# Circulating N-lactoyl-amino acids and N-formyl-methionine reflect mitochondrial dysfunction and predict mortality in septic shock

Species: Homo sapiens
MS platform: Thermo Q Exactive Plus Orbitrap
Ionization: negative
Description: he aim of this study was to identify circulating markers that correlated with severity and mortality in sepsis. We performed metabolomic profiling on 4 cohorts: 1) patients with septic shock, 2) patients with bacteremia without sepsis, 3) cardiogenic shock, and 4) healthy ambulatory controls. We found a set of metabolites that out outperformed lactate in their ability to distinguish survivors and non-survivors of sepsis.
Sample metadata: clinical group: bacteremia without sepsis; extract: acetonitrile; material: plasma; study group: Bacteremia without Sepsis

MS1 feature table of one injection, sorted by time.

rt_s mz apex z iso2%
388 255.048 8.1e4 - -
388 173.957 7.4e4 - -
388 257.126 7.0e4 - -
388 598.955 6.3e4 - -
388 156.001 5.8e4 - -
388 622.916 5.8e4 - -
388 211.034 5.6e4 - -
388 556.944 5.4e4 - -
388 174.955 5.2e4 - -
388 285.989 5.2e4 - -
388 376.907 5.0e4 - -
388 189.052 4.6e4 - -
388 499.219 4.4e4 - -
389 172.958 7.6e5 - -
389 94.981 5.5e5 - -
389 352.945 2.0e5 - -
389 416.145 1.6e5 - -
389 474.941 1.0e5 - -
389 310.935 8.8e4 - -
389 90.010 7.9e4 - -
389 335.139 7.0e4 - -
389 87.020 6.6e4 - -
389 232.979 6.3e4 - -
389 149.055 6.3e4 - -
390 87.009 3.0e5 - -
390 196.994 8.6e4 - -
390 232.925 4.4e4 - -
391 274.105 9.2e5 1 -
391 344.006 4.6e5 - -
391 318.020 1.1e5 - -
391 365.988 7.3e4 - -
392 91.030 2.4e5 - -
392 451.116 1.7e5 - -
392 372.072 1.0e5 - -
392 92.026 9.6e4 - -
392 303.131 7.4e4 - -
392 114.935 5.7e4 - -
392 106.041 5.5e4 - -
392 158.935 5.4e4 - -
392 262.869 5.4e4 - -
392 88.004 5.0e4 - -
394 238.891 1.0e6 - -
394 456.808 9.2e5 - -
394 88.988 8.9e5 - -
394 112.937 8.3e5 - -
394 79.957 7.5e5 - -
394 218.905 5.3e5 - -
394 411.020 3.9e5 1 -
394 358.841 3.6e5 - -
394 120.938 2.9e5 - -
394 478.790 2.8e5 - -
394 433.002 1.6e5 1 -
394 180.942 1.5e5 - -
394 136.953 1.3e5 - -
394 180.959 1.0e5 - -
394 134.916 9.2e4 - -
394 161.948 8.6e4 - -
394 240.887 8.6e4 - -
394 260.966 7.8e4 - -
394 95.952 7.5e4 - -
394 100.004 4.9e4 - -
394 110.036 4.7e4 - -
394 254.865 4.6e4 - -
395 260.873 5.5e5 - -
395 380.823 2.3e5 - -
395 359.064 1.3e5 - -
395 142.051 9.6e4 - -
395 321.118 9.4e4 - -
395 331.839 8.5e4 - -
395 552.951 7.1e4 - -
395 240.112 6.5e4 - -
395 323.097 6.1e4 - -
395 236.078 5.1e4 - -
395 276.847 4.7e4 - -
396 397.079 7.3e5 - -
396 282.948 3.4e5 - -
396 166.015 2.7e5 - -
396 240.938 2.7e5 - -
396 402.805 2.3e5 - -
396 342.876 2.1e5 - -
396 149.009 1.8e5 - -
396 544.736 1.1e5 - -
396 484.808 9.4e4 - -
396 143.915 7.3e4 - -
396 261.097 6.5e4 - -
396 566.811 5.7e4 - -
396 200.986 4.4e4 - -
397 225.099 5.9e5 1 6
397 476.966 5.8e4 - -
398 135.030 1.1e6 - -
398 172.958 9.9e5 - -
398 168.078 7.6e5 - -
398 147.030 6.5e5 - -
398 116.929 5.9e5 - -
398 165.040 5.8e5 - -
398 194.906 4.9e5 - -
398 246.981 3.3e5 - -
398 167.021 2.9e5 - -
398 107.046 2.5e5 - -
398 204.971 2.5e5 - -
398 104.036 2.5e5 - -
398 131.046 2.1e5 - -
398 118.051 1.7e5 - -
398 322.941 1.7e5 - -
398 147.041 1.3e5 - -
398 166.984 1.1e5 - -
398 306.910 9.9e4 - -
398 260.089 7.6e4 - -
398 404.944 7.4e4 - -
398 201.052 5.7e4 - -
398 191.056 5.0e4 - -
398 127.051 4.7e4 - -
400 175.025 4.9e5 - -
400 157.014 6.9e4 - -
401 335.047 5.0e5 - -
401 129.092 6.3e4 - -
402 117.019 3.1e5 - -
402 397.079 2.6e5 - -
402 935.193 2.0e5 - -
402 116.072 1.7e5 - -
402 255.233 1.7e5 - -
402 190.036 1.6e5 - -
402 112.937 1.3e5 - -
402 116.035 1.2e5 - -
402 348.999 1.2e5 - -
403 951.158 1.1e6 1 -
403 123.043 8.0e5 - -
403 643.103 8.0e5 1 -
403 159.114 6.4e5 - -
403 145.540 6.3e5 - -
403 913.212 6.2e5 1 -
403 187.072 6.2e5 - -
403 114.056 4.0e5 - -
403 347.003 3.4e5 - -
403 233.078 2.9e5 - -
403 284.032 2.4e5 - -
403 293.811 2.3e5 - -
403 244.001 2.2e5 - -
403 625.114 2.1e5 - -
403 73.023 1.8e5 - -
403 174.041 1.4e5 - -
403 217.003 1.4e5 - -
403 86.025 1.4e5 - -
403 99.009 1.2e5 - -
403 157.123 1.2e5 - -
403 102.064 1.0e5 - -
403 100.040 8.5e4 - -
404 165.009 1.1e6 - -
404 659.569 8.8e5 - -
404 989.104 7.7e5 - -
404 203.104 6.2e5 - -
404 505.040 6.1e5 2 -
404 697.016 5.7e5 - -
404 369.060 5.6e5 - -
404 82.259 5.2e5 - -
404 426.997 5.2e5 - -
404 157.098 4.8e5 - -
404 681.049 4.5e5 - -
404 86.025 4.4e5 - -
404 168.006 4.3e5 - -
404 77.298 4.2e5 - -
404 366.986 4.0e5 - -
404 663.061 3.9e5 - -
404 169.977 3.9e5 - -
404 292.100 3.8e5 - -
404 73.232 3.8e5 - -
404 337.021 3.5e5 - -
404 215.067 3.4e5 - -
404 283.025 2.6e5 - -
404 340.523 2.4e5 - -
404 98.025 2.0e5 - -
404 203.068 1.5e5 - -
404 101.048 1.2e5 - -
405 311.020 3.9e5 - -
405 670.561 1.5e5 - -
405 973.140 9.3e4 - -
405 219.051 7.7e4 - -
407 92.035 8.0e5 - -
407 743.050 1.2e5 - -
408 73.030 6.0e5 - -
408 209.030 3.7e5 - -
408 391.008 2.0e5 - -
408 237.007 1.7e5 - -
408 188.057 1.4e5 - -
408 636.086 8.3e4 - -
408 232.046 7.9e4 - -
409 272.071 1.3e5 - -
409 149.009 1.0e5 - -
409 141.011 8.5e4 - -
409 389.061 8.3e4 - -
409 223.082 6.0e4 - -
409 227.087 5.6e4 - -
410 129.019 9.0e5 1 -
410 85.030 6.6e5 - -
410 146.046 1.5e5 - -
410 703.032 1.4e5 - -
410 372.970 1.0e5 - -
410 307.078 8.8e4 - -
410 117.016 8.6e4 - -
410 217.016 8.1e4 - -
410 331.078 7.7e4 - -
410 627.138 7.6e4 - -
410 957.174 5.9e4 - -
410 106.059 4.6e4 - -
410 189.589 4.5e4 - -
410 192.466 4.4e4 - -
411 294.993 8.0e5 1 -
411 293.997 2.3e5 - -
411 665.085 1.8e5 1 -
411 250.987 1.4e5 - -
411 96.009 1.4e5 - -
411 687.067 1.2e5 - -
411 235.046 8.5e4 - -
411 142.996 8.2e4 - -
411 725.014 7.8e4 - -
411 305.063 7.4e4 - -
411 521.057 7.0e4 - -
411 143.108 6.8e4 - -
411 427.008 6.4e4 - -
411 606.159 5.8e4 - -
411 335.035 4.8e4 - -
412 433.015 3.8e5 1 -
412 335.047 3.7e5 1 33
412 280.043 1.0e5 - -
412 519.039 6.9e4 - -
412 343.053 5.4e4 - -
412 88.004 4.5e4 - -
414 87.009 8.8e5 - -
414 449.152 4.0e5 - -
414 191.037 1.2e5 - -
414 411.032 1.0e5 - -
414 515.018 8.3e4 - -
414 190.994 5.7e4 - -
414 473.007 5.1e4 - -
414 763.054 4.3e4 - -
414 543.039 4.2e4 - -
415 101.061 1.0e6 - -
415 191.110 2.0e5 - -
415 346.000 1.2e5 - -
415 127.001 6.6e4 - -
415 199.170 5.2e4 - -
415 261.073 5.0e4 - -
415 111.005 4.5e4 - -
416 92.035 7.7e5 - -
416 147.030 7.5e5 1 -
416 73.030 5.7e5 - -
416 91.030 2.5e5 - -
416 335.157 7.3e4 - -
416 144.975 4.5e4 - -
417 357.029 1.9e5 - -
417 118.942 1.2e5 - -
417 213.002 1.0e5 - -
417 448.990 9.7e4 - -
417 191.051 9.6e4 - -
417 247.057 8.7e4 - -
417 90.028 5.7e4 - -
417 129.092 5.6e4 - -
417 373.003 5.4e4 - -
417 351.021 5.4e4 - -
417 563.183 5.0e4 - -
418 99.007 8.3e5 - -
418 191.013 4.7e5 - -
418 142.020 3.4e5 - -
418 342.000 3.3e5 - -
418 293.135 1.3e5 - -
418 200.945 1.1e5 - -
418 143.916 9.5e4 - -
418 439.032 8.4e4 - -
418 503.161 6.8e4 - -
418 299.156 6.8e4 - -
420 102.056 4.6e4 - -
422 190.930 1.6e5 - -
422 191.107 1.1e5 - -
422 191.056 6.2e4 - -
422 245.125 4.5e4 - -
423 119.035 7.4e5 - -
423 87.009 5.4e5 - -
423 85.030 3.5e5 - -
423 103.040 2.6e5 - -
423 253.032 1.6e5 - -
423 151.984 1.4e5 - -
423 307.151 1.4e5 1 -
423 190.933 1.2e5 - -
423 343.002 1.1e5 - -
423 313.172 7.4e4 - -
423 358.976 6.7e4 - -
423 103.004 6.2e4 - -
423 217.120 5.8e4 - -
423 501.022 4.4e4 - -
423 575.071 4.3e4 - -
423 613.018 4.2e4 - -
424 260.998 6.6e5 1 10
424 120.012 5.1e5 1 6
424 94.981 3.9e5 - -
424 300.991 1.8e5 - -
424 240.015 7.6e4 - -
424 413.033 7.0e4 - -
424 276.972 6.8e4 - -
424 591.036 6.5e4 - -
424 74.007 6.2e4 - -
424 569.054 5.7e4 - -
424 553.090 5.2e4 - -
424 635.001 4.7e4 - -
424 380.958 4.6e4 - -
426 91.030 2.3e5 - -
426 382.994 6.2e4 - -
426 336.994 4.7e4 - -
427 320.062 2.8e5 1 -
427 302.052 9.5e4 - -
427 425.005 5.0e4 - -
429 700.713 5.1e4 - -
431 733.699 4.4e4 2 -
432 722.708 2.4e5 2 -
432 221.060 1.1e5 - -
432 701.712 6.2e4 2 -
433 91.030 2.3e5 - -
434 368.059 1.7e5 1 -
434 203.104 7.3e4 - -
438 455.007 4.8e4 - -
442 302.147 8.2e4 - -
443 191.108 6.5e4 - -
445 261.145 6.6e4 - -
446 295.005 6.0e4 - -
447 274.141 1.2e5 - -
447 411.043 7.1e4 - -
448 260.125 1.1e5 - -
448 145.014 9.6e4 - -
450 85.005 2.7e5 - -
450 223.020 1.4e5 - -
450 310.979 4.4e4 - -
451 286.974 8.3e4 - -
451 305.023 7.1e4 - -
452 167.021 2.8e5 - -
452 196.983 4.8e4 - -
452 446.964 4.4e4 - -
453 204.971 1.8e5 - -
453 283.139 5.3e4 - -
453 223.118 4.7e4 - -
455 201.136 4.0e5 1 -
456 134.047 8.8e4 - -
458 665.215 4.5e4 - -
460 263.012 1.1e5 - -
460 328.984 1.0e5 - -
460 344.958 4.5e4 - -
460 216.919 4.3e4 - -
461 118.952 5.4e4 - -
467 220.945 1.0e5 - -
467 182.989 5.4e4 - -
469 181.009 5.4e5 - -
469 262.955 9.9e4 - -
469 183.016 6.1e4 - -
469 116.972 4.9e4 - -
470 282.958 2.7e5 - -
470 246.981 2.6e5 - -
470 298.932 1.6e5 - -
470 364.961 1.2e5 - -
470 210.932 8.3e4 - -
470 302.948 5.3e4 - -
470 270.943 4.7e4 - -
470 433.025 4.2e4 - -
473 272.883 1.0e5 - -
473 345.015 5.6e4 - -
474 116.929 5.9e5 - -
474 178.973 5.7e5 - -
474 260.976 2.8e5 - -
474 100.986 2.3e5 - -
474 208.935 2.1e5 - -
474 216.928 1.5e5 - -
474 195.906 1.0e5 - -
474 200.986 9.3e4 - -
474 320.914 4.7e4 - -
475 174.947 2.4e5 - -
475 200.955 6.9e4 - -
475 380.935 6.9e4 - -
475 114.980 5.0e4 - -
479 213.086 1.3e5 - -
480 187.120 1.9e5 - -
480 375.066 1.5e5 - -
480 359.093 7.8e4 - -
480 238.093 5.9e4 - -
480 419.114 5.8e4 - -
480 413.023 5.7e4 - -
480 397.048 4.8e4 - -
481 277.089 2.6e5 1 -
481 327.176 2.0e5 - -
481 337.111 2.0e5 - -
481 391.041 8.8e4 - -
481 171.075 7.7e4 - -
481 178.059 7.4e4 - -
481 131.077 6.4e4 - -
481 285.154 5.4e4 - -
481 533.204 5.2e4 - -
481 409.180 4.5e4 - -
483 451.201 1.7e5 1 -
483 299.074 6.7e4 - -
483 193.035 6.2e4 - -
483 347.070 4.3e4 - -
483 258.082 4.2e4 - -
484 305.048 3.6e5 - -
484 156.078 1.9e5 - -
